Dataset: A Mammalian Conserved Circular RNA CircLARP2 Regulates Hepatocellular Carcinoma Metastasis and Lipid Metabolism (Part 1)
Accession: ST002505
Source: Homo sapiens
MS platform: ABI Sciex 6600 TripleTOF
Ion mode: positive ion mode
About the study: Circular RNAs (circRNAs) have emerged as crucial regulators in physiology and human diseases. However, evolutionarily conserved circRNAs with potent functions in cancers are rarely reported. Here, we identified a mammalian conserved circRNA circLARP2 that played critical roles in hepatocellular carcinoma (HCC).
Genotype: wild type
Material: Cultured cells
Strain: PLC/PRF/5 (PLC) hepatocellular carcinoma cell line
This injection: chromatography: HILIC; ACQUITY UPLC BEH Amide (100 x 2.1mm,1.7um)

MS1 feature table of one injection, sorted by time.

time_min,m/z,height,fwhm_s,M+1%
15.64,652.6590,1.0e7,6,48
15.64,1397.9473,5.9e6,9,87
15.64,1414.9726,3.8e6,9,81
15.64,963.7850,1.8e6,7,64
15.64,717.5778,1.7e6,11,-
15.66,900.7396,2.1e7,12,60
15.66,701.6041,7.9e6,12,48
15.66,922.7216,2.6e6,11,55
15.66,892.7158,2.4e6,9,72
15.67,967.8183,1.8e7,9,64
15.67,989.8006,2.7e6,9,68
15.67,423.3823,2.7e6,7,30
15.67,522.5600,2.1e6,6,39
15.69,727.6196,1.4e7,8,50
15.69,722.6644,3.5e6,8,51
15.69,687.6263,3.4e6,7,51
15.69,743.5938,2.8e6,8,-
15.69,675.5892,2.4e6,7,46
15.69,750.6956,2.2e6,6,47
15.74,1447.9585,1.7e6,16,78
15.76,894.8095,1.7e6,7,56
15.83,1385.9474,3.6e6,8,86
15.83,561.4867,2.4e6,18,-
15.83,740.6741,2.4e6,8,44
15.83,1402.9730,2.2e6,8,94
15.83,1473.9758,2.0e6,8,85
15.83,712.6431,1.9e6,8,47
15.83,743.6152,1.6e6,7,35
15.85,887.6862,1.4e7,7,68
15.85,903.6604,1.0e7,7,65
15.85,766.6895,4.6e6,9,48
15.85,738.6587,3.7e6,9,52
15.85,885.6710,3.5e6,7,80
15.85,658.6459,2.7e6,7,45
15.85,666.6744,1.8e6,7,49
15.85,737.7841,1.7e6,5,43
15.85,858.6911,1.6e6,6,57
15.87,865.7041,7.1e6,6,67
15.87,681.6316,5.1e6,6,53
15.87,908.7470,4.3e6,7,92
15.87,618.6532,3.6e6,6,50
15.87,863.6891,2.7e6,6,-
15.87,268.2992,2.1e6,6,-
15.87,880.7153,2.1e6,6,63
15.88,910.7592,4.0e6,8,55
15.88,1411.9661,2.5e6,7,92
15.88,864.6935,2.4e6,7,-
15.88,587.5020,1.8e6,11,-
15.88,1429.9923,1.6e6,8,58
15.92,700.6562,7.5e6,6,45
15.92,521.4554,4.7e6,14,-
15.92,292.2990,2.6e6,5,-
15.92,310.3096,2.5e6,14,26
15.93,678.6741,2.2e7,5,49
15.93,792.7053,6.0e6,14,62
15.93,1417.9070,3.2e6,7,90
15.93,1439.8966,1.8e6,11,82
15.95,1347.9306,7.5e6,10,83
15.95,1364.9570,5.5e6,8,76
15.95,642.6533,4.8e6,6,45
15.95,764.6744,4.3e6,14,53
15.95,1440.9884,3.4e6,12,87
15.95,1369.9121,3.3e6,8,71
15.95,264.2679,2.3e6,8,18
15.95,722.7115,2.1e6,5,-
15.95,723.7320,1.6e6,4,45
15.97,1395.9277,1.8e7,10,83
16.00,955.8179,7.8e6,8,60
16.00,818.7209,4.8e6,15,50
16.00,597.4864,3.4e6,13,52
16.00,790.6899,3.3e6,15,58
16.00,943.8172,2.1e6,8,73
16.01,533.5253,1.7e7,6,31
16.01,549.4859,6.1e6,16,48
16.01,981.8337,5.8e6,9,67
16.01,1450.9779,5.7e6,15,-
16.01,815.6977,4.7e6,23,-
16.01,1467.0034,4.2e6,9,84
16.01,858.7283,3.3e6,10,55
16.01,367.3350,3.2e6,5,28
16.01,920.8247,3.2e6,9,63
16.01,1443.9225,3.0e6,11,88
16.01,894.8086,2.7e6,7,62
16.01,762.5897,2.2e6,21,-
16.01,1471.9520,1.9e6,15,89
16.01,522.4588,1.9e6,15,-
16.03,623.5019,3.0e6,12,60
16.03,758.5678,2.2e6,60,-
16.05,1421.9414,2.4e7,9,90
16.05,1437.9002,1.9e6,9,87
16.06,1445.0150,1.9e7,12,73
16.06,864.6954,2.4e6,7,-
16.08,1128.3135,2.9e6,7,105
16.11,1447.9567,1.6e7,9,88
16.11,816.7038,5.1e6,31,49
16.11,732.5519,3.6e6,30,44
16.11,1469.9346,2.5e6,8,90
16.13,599.5019,2.3e7,8,41
16.13,760.5830,1.5e7,61,-
16.13,1471.0325,9.6e6,11,74
16.13,788.6138,3.3e6,59,-
16.13,868.7353,3.0e6,6,56
16.13,886.7586,2.8e6,13,-
16.13,1476.9949,2.7e6,16,-
16.13,845.7401,2.4e6,21,-
16.13,860.7426,2.1e6,11,61
16.13,1493.0193,1.9e6,16,-
16.13,1014.8060,1.8e6,8,64
16.15,894.7526,5.2e6,7,64
16.15,866.7237,4.1e6,5,70
16.15,1361.9464,3.2e6,9,84
16.15,1379.9764,1.6e6,9,62
16.16,680.6897,4.1e6,7,51
16.16,780.7050,2.2e6,9,47
16.16,535.4709,1.7e6,11,38
16.20,1452.9968,1.1e7,10,-
16.20,1469.0184,8.3e6,11,86
16.20,1405.9914,7.7e6,9,54
16.20,1409.9421,6.2e6,9,80
16.20,1473.9728,4.5e6,10,104
16.20,920.7682,3.9e6,10,65
16.20,892.7373,3.2e6,9,73
16.20,806.7211,2.8e6,13,58
16.20,650.6795,1.7e6,13,-
16.22,1387.9618,1.5e7,10,81
16.22,561.4865,1.2e7,10,37
16.22,589.5177,6.6e6,15,-
16.22,778.6899,2.0e6,10,52
16.22,1494.0238,1.6e6,17,-
16.23,1433.0138,5.9e6,10,52
16.27,1435.9576,6.4e6,8,89
16.27,991.8156,3.7e6,6,68
16.27,1457.9368,1.7e6,7,77
16.27,832.7373,1.6e6,11,55
16.28,1413.9771,1.7e7,8,81
16.28,995.8490,1.4e7,11,60
16.28,1432.0075,9.2e6,9,-
16.28,587.5019,7.0e6,11,40
16.28,1459.0319,3.3e6,10,63
16.28,1495.0341,2.6e6,20,-
16.28,902.7546,2.2e6,13,50
16.32,755.6506,1.8e6,6,-
16.32,1461.9774,1.6e6,8,99
16.33,750.6953,4.5e6,5,46
16.33,1021.8646,4.1e6,9,78
16.33,715.6578,3.6e6,6,47
16.33,778.7266,3.2e6,5,58
16.33,928.7706,3.2e6,11,62
16.33,451.4135,3.1e6,6,43
16.33,1445.9365,2.5e6,5,84
16.35,1440.0001,5.4e6,7,95
16.35,1458.0233,3.9e6,9,-
16.35,1371.9274,1.8e6,5,88
16.36,1392.9881,2.3e7,7,85
16.36,1397.9431,1.1e7,5,85
16.36,1349.9462,5.4e6,8,93
16.36,339.2885,4.3e6,11,24
16.36,1366.9713,3.7e6,8,86
16.36,597.4859,2.6e6,10,-
16.36,1450.0558,2.4e6,4,-
16.38,907.7257,2.3e7,7,-
16.38,922.7658,6.1e6,5,55
16.38,625.5171,5.9e6,16,42
16.38,842.7214,5.6e6,12,65
16.38,425.3975,3.5e6,5,-
16.38,689.6423,3.3e6,8,64
16.38,724.6795,3.3e6,7,57
16.38,752.7094,2.5e6,6,-
16.38,1496.0398,2.5e6,17,-
16.38,951.7995,2.2e6,8,-
16.39,535.3770,1.5e7,6,43
16.39,577.4238,9.4e6,6,51
16.39,591.4392,8.0e6,6,46
16.39,613.5691,6.4e6,6,60
16.39,901.6449,6.2e6,6,63
16.39,936.7778,4.6e6,7,-
16.39,994.7827,4.0e6,6,87
16.39,251.1272,3.9e6,7,-
16.39,395.3661,3.7e6,6,42
16.39,409.3820,3.6e6,6,29
16.39,657.4863,3.3e6,4,46
16.39,699.5328,3.2e6,5,64
16.39,550.5906,3.2e6,7,33
16.39,643.4708,3.2e6,6,-
16.39,463.4288,2.8e6,6,-
16.39,341.3194,2.7e6,5,-
16.39,531.4908,2.4e6,6,-
16.39,631.4704,2.3e6,5,61
16.39,679.6156,2.1e6,6,-
16.39,413.2673,2.1e6,6,-
16.39,449.4132,2.0e6,4,-
16.39,711.5319,1.9e6,4,-
16.39,533.5067,1.9e6,8,-
16.39,543.4910,1.9e6,5,-
16.39,464.4320,1.8e6,5,-
16.39,611.5536,1.7e6,4,-
16.39,271.2410,1.7e6,6,-
16.39,475.4288,1.7e6,5,-
16.39,423.3968,1.7e6,4,-
16.39,747.6075,1.6e6,45,-
